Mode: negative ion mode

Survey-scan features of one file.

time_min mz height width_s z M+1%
17.72 1110.282 2.5e1 5 - -
17.73 1196.875 6.7e1 30 - -
17.73 437.345 6.3e1 7 - -
17.73 925.710 4.4e1 6 - -
17.73 1155.849 4.2e1 10 - -
17.73 1184.816 2.7e1 4 - -
17.73 1269.935 2.7e1 6 - -
17.74 860.605 6.1e1 5 - -
17.74 1225.895 5.6e1 6 - -
17.74 1138.881 5.5e1 5 - -
17.74 813.410 5.1e1 4 - -
17.74 656.504 3.8e1 5 - -
17.74 1159.864 3.1e1 4 - -
17.74 1086.775 2.3e1 4 - -
17.75 1143.845 7.2e1 5 - -
17.75 711.528 6.9e1 6 - -
17.75 1014.802 6.0e1 13 - -
17.75 1211.884 5.8e1 3 1 72
17.75 1118.871 5.5e1 8 - -
17.75 1169.832 5.4e1 8 - -
17.75 480.338 4.2e1 4 - -
17.75 635.425 4.1e1 5 - -
17.75 1027.785 4.0e1 9 - -
17.75 1267.926 3.0e1 4 - -
17.76 1036.782 5.9e1 6 1 58
17.76 1066.789 5.2e1 11 - -
17.76 485.293 4.8e1 9 - -
17.76 764.582 3.8e1 3 - -
17.76 1205.811 3.8e1 10 - -
17.76 1116.827 3.7e1 8 - -
17.76 1095.867 2.8e1 4 - -
17.76 1281.909 2.7e1 5 - -
17.76 795.421 2.2e1 3 - -
17.77 943.714 6.9e1 4 - -
17.77 1131.843 6.0e1 5 - -
17.77 913.688 5.5e1 3 - -
17.77 807.640 4.3e1 4 - -
17.77 1339.006 4.1e1 8 - -
17.77 1157.824 3.9e1 4 - -
17.77 1206.839 3.8e1 10 - -
17.77 1269.909 3.0e1 5 - -
17.77 971.758 2.7e1 3 - -
17.77 798.597 2.5e1 3 - -
17.77 1172.866 2.4e1 4 - -
17.77 718.957 2.2e1 5 - -
17.77 452.340 6.9e1 4 - -
17.77 903.695 6.4e1 4 - -
17.77 767.636 4.4e1 4 - -
17.77 1099.792 3.9e1 3 - -
17.77 875.684 2.9e1 4 - -
17.77 1354.017 2.6e1 2 - -
17.77 1098.793 1.9e1 4 - -
17.78 1162.865 6.6e1 11 - -
17.78 1101.817 5.4e1 3 - -
17.78 1353.041 3.1e1 5 - -
17.78 136.899 2.7e1 5 - -
17.78 1016.796 2.2e1 2 - -
17.79 1132.857 5.5e1 5 - -
17.79 1019.760 4.8e1 4 - -
17.83 859.522 5.7e1 4 - -
17.83 332.806 6.2e1 3 - -
17.83 567.716 6.0e1 3 - -
17.85 103.923 6.0e1 11 - -
17.85 334.792 5.2e1 5 - -
17.87 412.765 3.2e1 4 - -
17.87 101.941 2.7e1 3 - -
17.88 163.850 7.2e1 4 - -
17.89 207.836 6.1e1 5 - -
17.89 289.798 4.4e1 6 - -
17.89 414.762 4.1e1 4 - -
17.89 410.757 3.6e1 5 - -
17.89 745.536 3.1e1 5 - -
17.89 425.706 2.5e1 3 - -
17.90 170.876 7.2e1 4 - -
17.90 287.803 6.4e1 4 - -
17.91 172.872 7.0e1 7 - -
17.91 253.842 5.6e1 5 - -
17.91 135.905 3.3e1 8 - -
17.91 641.630 2.5e1 4 - -
17.91 815.520 2.0e1 4 - -
17.92 116.932 7.3e1 8 - -
17.92 542.716 3.6e1 2 - -
17.92 866.507 3.0e1 5 - -
17.92 733.576 2.5e1 5 - -
17.92 872.516 2.4e1 9 - -
17.93 625.650 5.3e1 7 - -
17.93 792.562 3.1e1 4 - -
17.93 138.908 3.0e1 5 - -
17.93 259.874 2.9e1 7 - -
17.94 658.654 6.0e1 6 - -
17.94 687.642 6.0e1 6 - -
17.94 582.708 4.8e1 4 - -
17.94 508.721 4.5e1 6 - -
17.94 515.695 3.9e1 4 - -
17.94 535.742 3.3e1 4 - -
17.94 308.862 3.1e1 8 - -
17.94 876.516 3.0e1 4 - -
17.94 691.618 2.9e1 4 - -
17.94 754.586 2.8e1 5 - -
17.94 457.784 2.7e1 4 - -
17.94 480.723 5.9e1 6 - -
17.94 699.633 5.5e1 10 - -
17.94 609.666 5.1e1 5 - -
17.94 800.568 4.9e1 6 - -
17.94 755.578 4.5e1 8 - -
17.94 391.777 4.4e1 4 - -
17.94 722.614 4.3e1 8 - -
17.94 117.939 3.0e1 4 - -
17.94 576.686 2.8e1 4 - -
17.94 794.540 2.7e1 5 - -
17.94 736.568 2.6e1 5 - -
17.94 130.888 2.2e1 4 - -
17.94 614.698 1.9e1 4 - -
17.94 425.795 1.8e1 4 - -
17.95 537.713 6.3e1 5 - -
17.95 703.628 5.1e1 6 - -
17.95 761.605 4.5e1 5 - -
17.95 804.569 4.5e1 9 - -
17.95 129.880 4.1e1 9 - -
17.95 730.598 3.6e1 7 - -
17.95 182.899 3.5e1 5 - -
17.95 526.724 2.9e1 3 - -
17.95 535.723 2.8e1 7 - -
17.95 274.861 2.7e1 3 - -
17.95 855.505 1.9e1 4 - -
17.96 788.571 6.7e1 4 - -
17.96 378.791 3.8e1 5 - -
17.96 580.687 3.4e1 5 - -
17.96 772.583 2.8e1 5 - -
17.96 333.795 2.1e1 4 - -
17.96 1018.422 1.8e1 4 - -
17.97 145.934 5.7e1 16 - -
17.97 714.625 5.2e1 6 - -
17.97 753.575 3.5e1 5 - -
17.97 659.639 2.7e1 4 - -
17.97 603.687 2.6e1 6 - -
17.97 555.719 2.6e1 5 - -
17.97 841.513 2.5e1 5 - -
17.97 973.461 1.8e1 2 - -
17.98 364.800 7.2e1 4 - -
17.98 611.696 6.8e1 5 - -
17.98 644.638 3.9e1 6 - -
17.98 375.794 3.8e1 7 - -
17.98 260.871 3.1e1 4 - -
17.98 814.533 2.9e1 7 - -
17.98 833.563 2.8e1 4 - -
17.98 538.729 2.5e1 5 - -
17.98 504.716 2.4e1 8 - -
17.98 398.755 2.4e1 3 - -
17.98 641.643 2.2e1 7 - -
17.98 495.722 2.0e1 5 - -
17.98 977.425 1.4e1 5 - -
17.99 759.572 5.9e1 4 - -
17.99 571.725 4.5e1 8 - -
17.99 467.776 4.3e1 7 - -
17.99 639.654 3.5e1 6 - -
17.99 523.727 3.4e1 5 - -
17.99 219.878 3.3e1 10 - -
17.99 564.699 3.1e1 6 - -
17.99 291.809 2.5e1 6 - -
17.99 568.718 4.6e1 3 - -
17.99 726.582 4.4e1 3 - -
17.99 188.937 3.6e1 6 - -
17.99 261.875 3.5e1 8 - -
17.99 129.888 2.8e1 6 - -
17.99 332.802 2.8e1 9 - -
17.99 831.548 2.5e1 5 - -
17.99 289.801 2.0e1 4 - -
17.99 622.657 1.7e1 6 - -
18.00 654.649 6.2e1 8 - -
18.00 817.596 2.2e1 5 - -
18.00 436.743 2.2e1 4 - -
18.00 414.749 1.9e1 4 - -
18.01 876.509 2.6e1 5 - -
18.01 171.879 2.1e1 3 - -
18.01 278.853 2.0e1 7 - -
18.02 525.722 7.2e1 8 - -
18.02 703.638 4.6e1 8 - -
18.02 626.667 3.0e1 5 - -
18.02 376.797 2.7e1 3 - -
18.02 100.937 2.7e1 9 - -
18.02 773.575 2.1e1 9 - -
18.02 931.488 1.6e1 6 - -
18.02 739.594 1.4e1 3 - -
18.02 396.831 1.3e1 5 - -
18.03 146.887 2.1e1 10 - -
18.03 100.954 2.0e1 10 - -
18.04 759.587 5.0e1 4 - -
18.04 640.654 3.2e1 4 - -
18.04 482.793 2.9e1 7 - -
18.04 784.598 2.3e1 3 - -
18.04 410.777 1.9e1 3 - -
18.04 584.652 1.3e1 5 - -
18.04 674.605 1.3e1 8 - -
18.04 903.482 1.0e1 6 - -
18.05 379.787 4.6e1 7 - -
18.05 688.633 1.6e1 3 - -
18.05 105.939 1.5e1 7 - -
18.05 496.719 5.2e1 6 - -
18.05 539.724 3.8e1 3 - -
